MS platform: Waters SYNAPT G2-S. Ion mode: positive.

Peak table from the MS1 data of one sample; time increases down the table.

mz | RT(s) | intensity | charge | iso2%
122.024 | 49 | 3.5e3 | - | -
227.103 | 49 | 3.5e3 | - | -
112.087 | 49 | 3.4e3 | - | -
370.074 | 49 | 3.3e3 | - | -
430.198 | 49 | 3.3e3 | - | -
203.139 | 49 | 3.2e3 | - | -
443.116 | 49 | 3.1e3 | - | -
240.135 | 49 | 3.1e3 | - | -
231.134 | 49 | 3.0e3 | - | -
459.090 | 49 | 2.9e3 | 1 | -
185.129 | 49 | 2.7e3 | - | -
180.088 | 49 | 2.3e3 | - | -
199.108 | 49 | 1.8e3 | - | -
140.119 | 49 | 1.5e3 | - | -
174.125 | 49 | 1.0e3 | - | -
184.097 | 49 | 9.2e2 | - | -
181.097 | 49 | 8.8e2 | - | -
223.070 | 49 | 7.6e2 | - | -
379.171 | 49 | 5.3e2 | - | -
230.114 | 51 | 6.4e3 | - | -
456.154 | 51 | 5.3e3 | - | -
474.164 | 51 | 4.3e3 | - | -
217.118 | 51 | 4.1e3 | - | -
184.060 | 51 | 3.9e3 | - | -
208.061 | 51 | 3.3e3 | - | -
243.098 | 51 | 3.0e3 | - | -
166.050 | 51 | 2.7e3 | - | -
162.056 | 51 | 2.7e3 | - | -
242.064 | 51 | 2.4e3 | - | -
275.160 | 51 | 2.2e3 | - | -
313.139 | 51 | 2.2e3 | - | -
204.087 | 51 | 2.0e3 | - | -
306.155 | 51 | 1.7e3 | - | -
295.129 | 51 | 1.5e3 | - | -
168.077 | 51 | 1.4e3 | - | -
150.055 | 51 | 1.4e3 | - | -
210.076 | 51 | 1.1e3 | - | -
257.114 | 51 | 1.1e3 | - | -
148.061 | 51 | 1.1e3 | - | -
303.069 | 51 | 9.7e2 | - | -
326.090 | 51 | 8.5e2 | - | -
387.200 | 51 | 7.4e2 | - | -
372.129 | 51 | 7.2e2 | - | -
159.029 | 51 | 5.7e2 | - | -
192.067 | 51 | 5.0e2 | - | -
399.069 | 52 | 6.7e3 | - | -
383.095 | 52 | 5.6e3 | - | -
167.071 | 52 | 5.2e3 | - | -
256.082 | 52 | 4.8e3 | - | -
180.052 | 52 | 4.8e3 | - | -
245.150 | 52 | 4.1e3 | - | -
326.124 | 52 | 3.7e3 | - | -
138.092 | 52 | 2.8e3 | - | -
244.118 | 52 | 2.1e3 | - | -
378.139 | 52 | 1.8e3 | - | -
223.108 | 52 | 1.7e3 | - | -
186.022 | 52 | 1.5e3 | - | -
149.046 | 52 | 1.1e3 | - | -
135.045 | 52 | 1.0e3 | - | -
198.087 | 52 | 1.0e3 | - | -
275.124 | 52 | 9.2e2 | - | -
253.118 | 52 | 9.0e2 | - | -
197.129 | 52 | 4.4e2 | - | -
134.028 | 52 | 3.4e2 | - | -
147.044 | 53 | 6.7e3 | - | -
164.057 | 53 | 5.1e3 | - | -
233.113 | 53 | 3.7e3 | - | -
220.083 | 53 | 2.7e3 | - | -
170.045 | 53 | 1.9e3 | - | -
370.053 | 53 | 1.6e3 | - | -
100.076 | 53 | 1.6e3 | - | -
194.067 | 53 | 1.0e3 | - | -
260.076 | 53 | 9.9e2 | - | -
203.050 | 53 | 8.1e2 | - | -
327.081 | 53 | 6.9e2 | - | -
249.054 | 53 | 5.5e2 | - | -
231.084 | 54 | 6.8e3 | - | -
289.140 | 54 | 5.4e3 | - | -
156.066 | 54 | 5.1e3 | - | -
284.024 | 54 | 3.5e3 | - | -
225.085 | 54 | 3.0e3 | - | -
343.162 | 54 | 2.9e3 | - | -
354.079 | 54 | 2.2e3 | - | -
214.119 | 54 | 2.2e3 | - | -
197.092 | 54 | 1.9e3 | - | -
347.155 | 54 | 1.7e3 | - | -
226.108 | 54 | 1.6e3 | - | -
242.158 | 54 | 1.6e3 | - | -
143.082 | 54 | 1.5e3 | - | -
154.098 | 54 | 1.4e3 | - | -
179.082 | 54 | 1.4e3 | - | -
227.139 | 54 | 1.4e3 | - | -
212.103 | 54 | 1.2e3 | - | -
220.062 | 54 | 1.1e3 | - | -
332.098 | 54 | 1.0e3 | - | -
178.049 | 54 | 9.2e2 | - | -
201.123 | 54 | 7.4e2 | - | -
277.086 | 54 | 7.1e2 | - | -
350.180 | 54 | 6.3e2 | - | -
272.071 | 54 | 6.2e2 | - | -
201.037 | 54 | 4.8e2 | - | -
261.145 | 55 | 6.9e3 | 1 | -
297.058 | 55 | 6.7e3 | - | -
177.103 | 55 | 6.4e3 | - | -
315.166 | 55 | 4.6e3 | - | -
398.068 | 55 | 3.6e3 | - | -
211.119 | 55 | 2.7e3 | - | -
156.981 | 55 | 2.2e3 | - | -
329.145 | 55 | 2.1e3 | - | -
143.034 | 55 | 1.8e3 | - | -
416.155 | 55 | 1.8e3 | - | -
223.021 | 55 | 1.7e3 | - | -
195.026 | 55 | 1.2e3 | - | -
139.087 | 55 | 9.7e2 | - | -
359.157 | 55 | 7.6e2 | - | -
214.108 | 55 | 6.0e2 | - | -
206.048 | 55 | 4.3e2 | - | -
142.050 | 56 | 5.9e3 | 1 | -
229.118 | 56 | 5.9e3 | - | -
187.108 | 56 | 4.2e3 | - | -
191.037 | 56 | 4.0e3 | - | -
269.111 | 56 | 3.6e3 | - | -
169.097 | 56 | 3.0e3 | - | -
286.140 | 56 | 2.7e3 | - | -
208.064 | 56 | 2.6e3 | 1 | -
183.113 | 56 | 2.3e3 | - | -
124.076 | 56 | 2.0e3 | - | -
242.066 | 56 | 1.8e3 | - | -
124.040 | 56 | 1.8e3 | - | -
145.050 | 56 | 1.7e3 | - | -
137.072 | 56 | 1.7e3 | - | -
270.110 | 56 | 1.6e3 | - | -
176.092 | 56 | 1.4e3 | - | -
211.108 | 56 | 1.4e3 | - | -
288.119 | 56 | 1.4e3 | - | -
141.103 | 56 | 1.3e3 | - | -
227.066 | 56 | 1.0e3 | - | -
247.130 | 56 | 9.1e2 | - | -
190.052 | 56 | 6.6e2 | - | -
256.093 | 57 | 4.6e3 | - | -
259.075 | 57 | 2.6e3 | - | -
158.082 | 57 | 2.3e3 | - | -
221.092 | 57 | 2.1e3 | 1 | -
370.074 | 57 | 1.9e3 | - | -
348.070 | 57 | 1.7e3 | - | -
483.086 | 57 | 1.4e3 | - | -
210.038 | 57 | 1.4e3 | - | -
154.051 | 57 | 1.1e3 | - | -
605.168 | 57 | 8.4e2 | - | -
327.068 | 57 | 8.2e2 | - | -
310.101 | 57 | 7.2e2 | - | -
207.113 | 57 | 7.2e2 | - | -
381.080 | 57 | 6.0e2 | - | -
237.122 | 57 | 3.9e2 | - | -
458.190 | 57 | 3.5e2 | - | -
264.054 | 58 | 4.6e3 | - | -
370.173 | 58 | 3.6e3 | - | -
226.119 | 58 | 2.8e3 | - | -
208.061 | 58 | 2.3e3 | 1 | -
200.038 | 58 | 2.3e3 | - | -
258.109 | 58 | 2.2e3 | - | -
218.048 | 58 | 2.2e3 | - | -
421.084 | 58 | 1.9e3 | - | -
139.051 | 58 | 1.7e3 | - | -
228.085 | 58 | 1.5e3 | - | -
515.208 | 58 | 1.4e3 | - | -
280.091 | 58 | 1.0e3 | - | -
271.095 | 58 | 6.5e2 | - | -
224.103 | 58 | 6.2e2 | - | -
266.051 | 58 | 4.3e2 | - | -
304.103 | 59 | 6.4e3 | - | -
128.071 | 59 | 6.1e3 | - | -
198.075 | 59 | 2.6e3 | - | -
261.054 | 59 | 1.4e3 | - | -
610.199 | 59 | 1.3e3 | - | -
196.097 | 59 | 1.2e3 | - | -
564.083 | 59 | 9.6e2 | - | -
243.043 | 59 | 8.6e2 | - | -
266.071 | 59 | 6.8e2 | - | -
291.105 | 60 | 4.4e3 | - | -
185.093 | 60 | 3.4e3 | - | -
303.993 | 60 | 3.1e3 | - | -
215.139 | 60 | 2.1e3 | - | -
194.081 | 60 | 1.8e3 | - | -
167.082 | 60 | 1.8e3 | - | -
149.071 | 60 | 1.7e3 | - | -
270.095 | 60 | 1.3e3 | - | -
132.102 | 60 | 1.1e3 | - | -
282.134 | 60 | 1.1e3 | - | -
300.145 | 60 | 7.4e2 | - | -
369.042 | 60 | 6.7e2 | - | -
163.123 | 60 | 5.2e2 | - | -
359.044 | 60 | 4.6e2 | - | -
171.063 | 60 | 4.4e2 | - | -
298.057 | 60 | 4.0e2 | - | -
252.053 | 60 | 3.3e2 | - | -
130.087 | 61 | 5.8e3 | - | -
168.030 | 61 | 4.0e3 | - | -
244.155 | 61 | 2.5e3 | - | -
311.135 | 61 | 2.2e3 | - | -
